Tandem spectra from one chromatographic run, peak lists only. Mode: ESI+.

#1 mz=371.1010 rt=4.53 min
355.070, 100
343.303, 12
341.273, 39
283.685, 26
262.842, 12
239.786, 13
191.963, 16
143.179, 12
91.913, 10
91.877, 10

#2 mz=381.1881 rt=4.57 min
341.262, 11
318.157, 12
317.190, 100
254.157, 11
235.082, 11
191.960, 4
191.016, 6
190.996, 7
190.985, 6
91.878, 4

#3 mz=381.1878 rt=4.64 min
343.330, 8
341.262, 24
318.156, 100
317.190, 47
269.186, 20
239.805, 9
235.082, 53
191.976, 8
187.079, 8
143.188, 10

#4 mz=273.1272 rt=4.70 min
257.084, 100
239.791, 9
232.977, 13
197.081, 9
143.181, 10
69.020, 10
69.003, 9
68.973, 13
68.964, 11
68.942, 13

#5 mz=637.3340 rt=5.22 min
591.328, 45
572.744, 17
467.282, 14
461.303, 6
443.290, 100
397.285, 27
343.308, 9
341.262, 24
239.799, 6
191.972, 8

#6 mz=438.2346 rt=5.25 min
394.245, 100
343.315, 10
341.271, 27
341.226, 17
308.013, 8
263.150, 13
262.850, 10
239.803, 9
191.977, 11
143.189, 11

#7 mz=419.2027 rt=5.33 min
348.921, 12
343.330, 15
341.256, 57
308.006, 12
262.862, 14
243.170, 100
239.797, 16
225.158, 20
191.971, 17
143.185, 19

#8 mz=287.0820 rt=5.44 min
262.856, 6
191.959, 7
177.067, 100
68.985, 8
68.969, 7
68.955, 9
68.951, 11
68.931, 8
68.927, 9
68.915, 6

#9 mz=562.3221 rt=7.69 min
474.917, 7
467.291, 19
386.290, 100
343.317, 9
341.256, 28
262.853, 8
239.784, 8
191.960, 10
191.775, 6
143.178, 8

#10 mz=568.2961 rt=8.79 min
551.269, 22
474.944, 3
467.293, 8
347.170, 100
343.317, 4
341.287, 13
307.694, 3
262.853, 4
231.123, 6
191.776, 7

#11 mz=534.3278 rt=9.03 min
474.910, 5
467.283, 11
358.295, 100
343.314, 5
341.289, 17
316.792, 4
307.668, 3
299.222, 7
262.849, 4
143.029, 6

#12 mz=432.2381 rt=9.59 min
387.180, 100
348.924, 7
343.306, 8
341.310, 8
341.264, 26
341.206, 7
281.102, 7
262.844, 9
191.782, 13
143.044, 8

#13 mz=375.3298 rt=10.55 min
341.322, 27
316.760, 8
313.238, 100
307.703, 8
283.685, 18
262.852, 9
211.205, 23
191.783, 10
143.044, 13
91.870, 9

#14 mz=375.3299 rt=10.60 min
343.307, 10
341.304, 33
313.238, 100
262.844, 9
211.206, 22
143.049, 9
91.967, 9
91.941, 10
91.892, 8
91.884, 10

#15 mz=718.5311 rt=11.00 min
701.505, 100
672.899, 18
572.141, 19
547.335, 9
474.924, 9
467.291, 18
343.318, 8
341.309, 30
262.852, 9
191.800, 6

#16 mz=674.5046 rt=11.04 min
672.880, 15
657.479, 100
572.120, 13
503.303, 10
474.913, 5
467.276, 12
341.348, 22
262.846, 6
191.830, 6
191.812, 7

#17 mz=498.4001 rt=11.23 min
481.374, 100
474.938, 9
467.298, 19
343.321, 10
341.298, 8
341.263, 32
307.693, 8
191.810, 8
191.771, 15
143.040, 14

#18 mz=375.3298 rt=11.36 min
343.314, 12
341.318, 38
313.238, 100
262.849, 11
211.206, 15
191.775, 12
143.039, 11
91.921, 11
91.899, 12
91.871, 13

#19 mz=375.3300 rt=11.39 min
341.323, 53
313.237, 100
211.206, 22
191.816, 16
191.770, 14
91.942, 18
91.915, 19
91.885, 16
91.874, 15
91.864, 20

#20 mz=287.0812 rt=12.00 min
191.774, 11
177.068, 100
143.040, 11
91.876, 12
91.870, 11
69.044, 12
69.011, 22
68.990, 18
68.986, 12
68.973, 12

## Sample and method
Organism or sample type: Homo sapiens
Acquired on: LTQ Orbitrap
Material: urine
Time: 30 min
Treatment: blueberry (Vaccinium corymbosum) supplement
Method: positive ionization, DDA, LTQ Orbitrap
Study: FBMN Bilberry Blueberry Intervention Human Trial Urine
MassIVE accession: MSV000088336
